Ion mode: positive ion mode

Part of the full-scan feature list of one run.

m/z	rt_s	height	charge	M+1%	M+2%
601.531	979	3.2e1	-	-	-
498.495	979	3.0e1	-	-	-
705.657	979	2.3e1	-	-	-
506.464	979	2.1e1	-	-	-
149.028	979	1.4e1	-	-	-
527.419	979	1.1e1	-	-	-
500.507	979	1.1e1	-	-	-
660.637	980	5.0e1	-	-	-
512.512	980	3.4e1	-	-	-
339.348	980	3.0e1	-	-	-
526.539	980	3.8e1	-	-	-
674.656	980	3.8e1	-	-	-
659.620	980	2.7e1	-	-	-
716.703	980	2.6e1	-	-	-
682.603	980	1.9e1	-	-	-
530.468	980	1.8e1	-	-	-
625.526	980	1.2e1	-	-	-
112.091	980	1.2e1	-	-	-
352.318	980	1.1e1	-	-	-
644.611	981	5.3e1	-	-	-
690.680	981	4.2e1	-	-	-
406.333	981	4.1e1	-	-	-
551.543	981	3.5e1	-	-	-
623.631	981	3.2e1	-	-	-
670.627	981	2.7e1	-	-	-
102.128	981	2.4e1	-	-	-
679.443	981	2.1e1	-	-	-
484.384	981	1.9e1	-	-	-
391.290	981	1.9e1	-	-	-
626.660	981	1.9e1	-	-	-
624.643	981	5.6e1	-	-	-
560.515	981	4.6e1	-	-	-
662.643	981	4.6e1	-	-	-
666.682	981	3.7e1	-	-	-
555.567	981	2.6e1	-	-	-
113.016	981	1.3e1	-	-	-
664.456	981	1.2e1	-	-	-
573.518	982	2.1e1	-	-	-
480.441	982	2.0e1	-	-	-
679.710	982	1.7e1	-	-	-
707.727	982	1.6e1	-	-	-
149.023	982	9.1e0	-	-	-
494.808	982	9.1e0	-	-	-
593.574	982	5.2e1	-	-	-
562.531	982	4.9e1	-	-	-
607.597	982	4.3e1	-	-	-
541.551	982	2.0e1	-	-	-
648.643	983	5.6e1	-	-	-
575.532	983	3.2e1	-	-	-
704.692	983	2.4e1	-	-	-
518.478	983	2.2e1	-	-	-
542.559	983	2.2e1	-	-	-
186.979	983	2.1e1	-	-	-
527.544	983	1.8e1	-	-	-
550.536	983	5.5e1	-	-	-
630.584	983	5.3e1	-	-	-
646.621	983	5.3e1	-	-	-
635.632	983	3.5e1	-	-	-
243.888	983	3.5e1	-	-	-
520.489	983	3.0e1	-	-	-
587.533	983	2.6e1	-	-	-
528.545	983	2.0e1	-	-	-
142.988	983	1.5e1	-	-	-
629.566	984	3.2e1	-	-	-
539.523	984	3.0e1	-	-	-
584.612	984	2.3e1	-	-	-
611.623	984	2.2e1	-	-	-
407.341	984	1.8e1	-	-	-
678.668	984	4.3e1	-	-	-
601.547	984	3.0e1	-	-	-
763.533	984	1.6e1	-	-	-
708.701	984	1.5e1	-	-	-
490.437	984	1.5e1	-	-	-
548.517	985	4.6e1	-	-	-
146.983	985	4.3e1	-	-	-
549.510	985	3.5e1	-	-	-
586.525	985	3.3e1	-	-	-
525.513	985	2.5e1	-	-	-
273.167	985	2.2e1	-	-	-
441.335	985	2.1e1	-	-	-
574.519	985	4.2e1	-	-	-
143.962	985	3.7e1	-	-	-
534.494	985	3.0e1	-	-	-
494.465	985	2.6e1	-	-	-
664.676	986	4.6e1	-	-	-
401.287	986	3.8e1	-	-	-
522.496	986	3.5e1	-	-	-
484.484	986	2.0e1	-	-	-
380.333	986	1.7e1	-	-	-
708.497	986	1.1e1	-	-	-
579.559	986	4.6e1	-	-	-
607.587	986	3.7e1	-	-	-
184.986	986	3.5e1	-	-	-
601.535	986	3.3e1	-	-	-
793.571	986	2.5e1	-	-	-
528.538	986	2.1e1	-	-	-
113.018	986	1.4e1	-	-	-
124.089	986	1.2e1	-	-	-
476.433	986	7.3e0	-	-	-
610.624	987	5.6e1	-	-	-
649.626	987	4.2e1	-	-	-
630.598	987	4.1e1	-	-	-
706.709	987	3.1e1	-	-	-
668.669	987	2.8e1	-	-	-
533.492	987	1.8e1	-	-	-
170.094	987	1.5e1	-	-	-
105.956	987	1.4e1	-	-	-
469.373	987	1.1e1	-	-	-
716.203	987	1.1e1	-	-	-
560.517	987	3.8e1	-	-	-
672.633	987	3.5e1	-	-	-
526.532	987	3.2e1	-	-	-
663.654	987	2.6e1	-	-	-
746.587	987	1.7e1	-	-	-
481.458	987	1.2e1	-	-	-
336.314	988	1.6e1	-	-	-
582.597	988	5.0e1	-	-	-
583.606	988	3.6e1	-	-	-
704.697	988	2.7e1	-	-	-
102.132	988	2.6e1	-	-	-
571.485	988	2.0e1	-	-	-
712.676	988	2.0e1	-	-	-
632.604	989	5.4e1	-	-	-
574.530	989	4.4e1	-	-	-
540.552	989	4.3e1	-	-	-
609.614	989	4.0e1	-	-	-
631.597	989	3.8e1	-	-	-
553.548	989	3.4e1	-	-	-
749.544	989	2.5e1	-	-	-
645.623	989	2.3e1	-	-	-
140.999	989	2.3e1	-	-	-
626.531	989	2.1e1	-	-	-
576.553	989	5.3e1	-	-	-
692.697	989	3.3e1	-	-	-
103.957	989	2.9e1	-	-	-
647.617	989	2.9e1	-	-	-
523.482	989	2.4e1	-	-	-
492.445	989	1.6e1	-	-	-
697.599	989	1.6e1	-	-	-
681.694	989	1.6e1	-	-	-
477.421	989	1.3e1	-	-	-
173.077	989	8.1e0	-	-	-
676.674	990	4.4e1	-	-	-
512.513	990	3.2e1	-	-	-
696.665	990	2.2e1	-	-	-
715.645	990	2.1e1	-	-	-
529.424	990	1.9e1	-	-	-
763.500	990	1.8e1	-	-	-
619.587	990	3.5e1	-	-	-
668.611	990	3.2e1	-	-	-
506.468	990	3.1e1	-	-	-
633.608	990	3.1e1	-	-	-
581.590	990	3.1e1	-	-	-
542.567	990	2.4e1	-	-	-
495.458	990	2.0e1	-	-	-
250.178	990	1.8e1	-	-	-
708.527	990	1.7e1	-	-	-
706.506	990	1.3e1	-	-	-
567.559	991	4.6e1	-	-	-
508.477	991	3.3e1	1	49	-
487.376	991	2.5e1	-	-	-
927.249	991	1.5e1	-	-	-
450.418	991	1.4e1	-	-	-
434.351	991	1.2e1	-	-	-
536.515	991	4.7e1	-	-	-
595.587	991	3.8e1	-	-	-
569.582	991	3.0e1	-	-	-
657.586	991	2.9e1	-	-	-
705.534	991	2.3e1	-	-	-
559.498	991	2.3e1	-	-	-
712.653	991	2.2e1	-	-	-
498.506	991	2.1e1	-	-	-
685.648	991	1.5e1	-	-	-
112.087	991	1.2e1	-	-	-
589.543	992	4.0e1	-	-	-
313.240	992	3.1e1	-	-	-
665.663	992	3.1e1	-	-	-
533.482	992	3.0e1	-	-	-
545.457	992	1.7e1	-	-	-
453.780	992	1.3e1	-	-	-
129.992	992	1.3e1	-	-	-
141.962	992	1.2e1	-	-	-
616.576	992	4.1e1	-	-	-
663.468	992	2.2e1	-	-	-
544.477	992	1.7e1	-	-	-
466.419	992	1.6e1	-	-	-
533.367	992	1.2e1	-	-	-
602.561	993	5.2e1	-	-	-
635.629	993	2.9e1	-	-	-
139.988	993	2.9e1	-	-	-
489.355	993	2.5e1	-	-	-
141.984	993	2.0e1	-	-	-
273.167	993	1.9e1	-	-	-
339.340	993	1.7e1	-	-	-
632.613	993	4.7e1	-	-	-
605.571	993	4.2e1	-	-	-
534.501	993	4.0e1	-	-	-
591.555	993	3.4e1	-	-	-
624.210	993	2.9e1	-	-	-
186.982	993	1.2e1	-	-	-
